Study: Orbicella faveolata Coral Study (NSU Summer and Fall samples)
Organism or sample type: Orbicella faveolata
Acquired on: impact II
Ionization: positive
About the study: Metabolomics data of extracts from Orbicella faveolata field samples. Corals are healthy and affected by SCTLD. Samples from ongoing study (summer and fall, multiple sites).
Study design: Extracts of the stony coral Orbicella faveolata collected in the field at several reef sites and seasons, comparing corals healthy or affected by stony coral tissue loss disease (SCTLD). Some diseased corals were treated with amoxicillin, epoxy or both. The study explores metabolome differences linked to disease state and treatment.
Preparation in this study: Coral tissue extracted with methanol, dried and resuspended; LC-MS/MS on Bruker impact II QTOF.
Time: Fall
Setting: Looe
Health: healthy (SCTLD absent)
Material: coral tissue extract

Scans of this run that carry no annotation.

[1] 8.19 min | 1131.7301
86.0959 (100), 185.1640 (79), 213.1597 (61), 1126.7407 (18), 1127.9908 (43)

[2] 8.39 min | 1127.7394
86.0960 (77), 136.0754 (100), 213.1593 (43)

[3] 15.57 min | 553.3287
104.1064 (45), 119.0844 (3), 124.9996 (4), 184.0728 (100), 211.1472 (7)

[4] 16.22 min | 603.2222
484.1859 (5), 498.2043 (31), 527.2070 (20), 603.2220 (100)

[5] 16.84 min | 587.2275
121.1008 (4), 455.2226 (7), 483.2181 (16), 511.2123 (15), 527.2078 (8), 543.2383 (7), 587.2271 (100)

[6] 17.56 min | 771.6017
86.0961 (5), 124.9994 (4), 184.0730 (100), 185.0763 (12), 769.5901 (11)

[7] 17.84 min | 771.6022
86.0961 (4), 124.9997 (4), 184.0731 (100), 185.0763 (12), 769.5905 (11)

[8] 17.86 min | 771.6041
86.0959 (4), 124.9994 (4), 184.0730 (100), 185.0763 (12), 769.5905 (11)

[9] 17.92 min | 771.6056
86.0961 (5), 124.9994 (4), 184.0728 (100), 185.0760 (12), 769.5886 (11)

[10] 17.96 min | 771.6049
86.0961 (4), 124.9995 (4), 184.0730 (100), 185.0761 (12), 769.5892 (12)

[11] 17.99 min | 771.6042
86.0961 (5), 124.9996 (4), 184.0729 (100), 185.0761 (12), 769.5896 (10)

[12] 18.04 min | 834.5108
86.0960 (4), 124.9994 (3), 137.0595 (14), 184.0731 (100), 249.1844 (13), 277.1799 (64), 617.4779 (8), 649.5023 (7), 802.4843 (7), 834.5112 (29)

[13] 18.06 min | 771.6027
86.0960 (5), 124.9996 (4), 184.0730 (100), 185.0763 (13), 769.5891 (11)

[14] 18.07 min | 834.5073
86.0961 (4), 104.1065 (2), 111.0443 (3), 137.0594 (16), 184.0730 (100), 203.1788 (3), 231.1741 (9), 249.1849 (16), 277.1797 (76), 341.3063 (5), 617.4764 (7), 649.5027 (7), 802.4845 (6), 834.5101 (25)

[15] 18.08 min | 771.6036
86.0962 (5), 124.9996 (4), 184.0732 (100), 185.0765 (13), 769.5908 (11)

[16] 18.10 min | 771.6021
86.0961 (4), 124.9996 (4), 184.0733 (100), 185.0765 (12), 769.5908 (11)

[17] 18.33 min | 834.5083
86.0956 (4), 184.0730 (100), 277.1800 (29), 617.4777 (3), 649.5034 (4), 834.5092 (13)

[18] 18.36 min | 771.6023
86.0961 (5), 124.9996 (4), 184.0730 (100), 185.0761 (12), 769.5905 (10)

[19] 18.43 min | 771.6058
86.0960 (4), 124.9992 (4), 184.0727 (100), 185.0760 (12), 769.5883 (11)

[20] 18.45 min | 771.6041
86.0962 (5), 124.9995 (4), 184.0730 (100), 185.0763 (12), 769.5902 (11)

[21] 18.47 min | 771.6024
86.0963 (5), 124.9999 (4), 184.0734 (100), 185.0767 (12), 769.5917 (11)

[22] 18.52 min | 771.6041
86.0962 (4), 124.9998 (4), 184.0733 (100), 185.0764 (13), 769.5900 (11)

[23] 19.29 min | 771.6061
86.0963 (4), 124.9995 (4), 184.0730 (100), 185.0763 (12), 769.5908 (10)

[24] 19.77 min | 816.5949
104.1066 (31), 146.9811 (23), 184.0730 (100), 798.5887 (4), 814.5690 (29), 816.5925 (40)

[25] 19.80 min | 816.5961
104.1067 (40), 146.9812 (22), 184.0730 (100), 798.5872 (6), 814.5714 (29), 816.5947 (60)

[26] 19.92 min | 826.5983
104.1069 (39), 184.0734 (100), 823.6391 (5), 826.6037 (63)

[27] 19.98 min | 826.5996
104.1061 (52), 132.1009 (17), 184.0723 (100), 823.6318 (5), 826.5974 (86)

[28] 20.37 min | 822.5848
104.1064 (100), 132.1011 (34), 184.0727 (41), 820.5713 (7), 822.5847 (92)

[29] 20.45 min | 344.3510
135.0921 (28), 235.2168 (100)

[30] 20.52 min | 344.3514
135.0908 (34), 149.1071 (13), 235.2163 (98), 249.2320 (100)

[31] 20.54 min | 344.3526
135.0911 (35), 233.2007 (16), 235.2156 (100), 249.2319 (96), 332.3181 (18)

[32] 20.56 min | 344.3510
135.0909 (26), 233.2018 (18), 235.2166 (100), 249.2316 (88), 332.3185 (17)

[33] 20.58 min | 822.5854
104.1064 (86), 132.1014 (28), 184.0726 (29), 820.6134 (2), 822.5842 (100)

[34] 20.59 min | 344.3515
135.0911 (32), 233.2017 (15), 235.2162 (100), 249.2319 (81)

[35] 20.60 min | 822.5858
104.1065 (91), 132.1013 (32), 184.0728 (30), 494.3486 (2), 822.5857 (100)

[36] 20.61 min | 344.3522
135.0912 (33), 149.1063 (13), 235.2169 (100), 249.2318 (87)

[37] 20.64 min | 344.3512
135.0915 (27), 235.2162 (100), 249.2323 (85)

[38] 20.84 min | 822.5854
104.1066 (84), 132.1013 (27), 184.0727 (75), 820.6119 (5), 822.5856 (100)

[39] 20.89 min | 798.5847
86.0958 (4), 104.1064 (19), 132.1014 (6), 184.0726 (100), 185.0758 (8), 796.6176 (14), 798.5848 (16)

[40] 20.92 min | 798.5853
86.0960 (4), 104.1063 (17), 132.1013 (6), 184.0726 (100), 185.0761 (7), 796.6172 (16), 798.5848 (19)

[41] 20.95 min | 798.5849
86.0960 (4), 104.1067 (19), 132.1011 (6), 184.0728 (100), 185.0760 (8), 796.6174 (16), 798.5847 (19)

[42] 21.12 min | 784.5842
104.1063 (5), 184.0727 (100), 784.5828 (13)

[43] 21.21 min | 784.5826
104.1066 (5), 184.0726 (100), 784.5837 (14)

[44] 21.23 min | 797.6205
104.1063 (100), 132.1012 (35), 184.0726 (68), 472.3618 (3), 794.5972 (2)

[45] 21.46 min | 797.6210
104.1064 (100), 132.1013 (33), 184.0727 (57), 472.3632 (3), 544.3627 (2)

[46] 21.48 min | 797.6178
104.1064 (100), 132.1014 (34), 184.0728 (57), 472.3637 (3)

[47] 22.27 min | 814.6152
86.0960 (4), 184.0730 (89), 276.2687 (20), 814.6174 (100)

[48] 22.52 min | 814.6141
104.1062 (29), 184.0730 (98), 276.2681 (8), 794.6458 (5), 814.6165 (100)

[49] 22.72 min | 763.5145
86.0959 (5), 101.0704 (23), 124.9994 (3), 184.0728 (100)

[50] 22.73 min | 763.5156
86.0959 (4), 101.0703 (21), 184.0728 (100)

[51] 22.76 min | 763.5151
86.0958 (5), 101.0703 (17), 184.0727 (100)

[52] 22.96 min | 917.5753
551.2653 (47), 579.2606 (9), 607.2545 (7), 639.2810 (17), 885.5557 (3), 917.5770 (100)

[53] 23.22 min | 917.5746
503.2457 (1), 551.2654 (50), 579.2606 (9), 607.2557 (7), 639.2812 (20), 917.5775 (100)

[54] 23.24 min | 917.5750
551.2655 (51), 579.2590 (9), 607.2543 (8), 639.2805 (17), 831.5730 (3), 917.5757 (100)

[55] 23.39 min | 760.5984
104.1064 (5), 184.0732 (100), 236.1493 (13), 522.3794 (10), 760.6018 (42)

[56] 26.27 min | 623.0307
125.9904 (18), 269.9368 (15), 289.9443 (26), 291.9377 (18), 331.9557 (37), 351.9614 (27), 393.9722 (56), 455.9866 (37), 540.0068 (100)

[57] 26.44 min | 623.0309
125.9917 (17), 269.9384 (21), 289.9425 (29), 291.9382 (18), 331.9550 (42), 393.9715 (74), 455.9889 (42), 540.0063 (100)
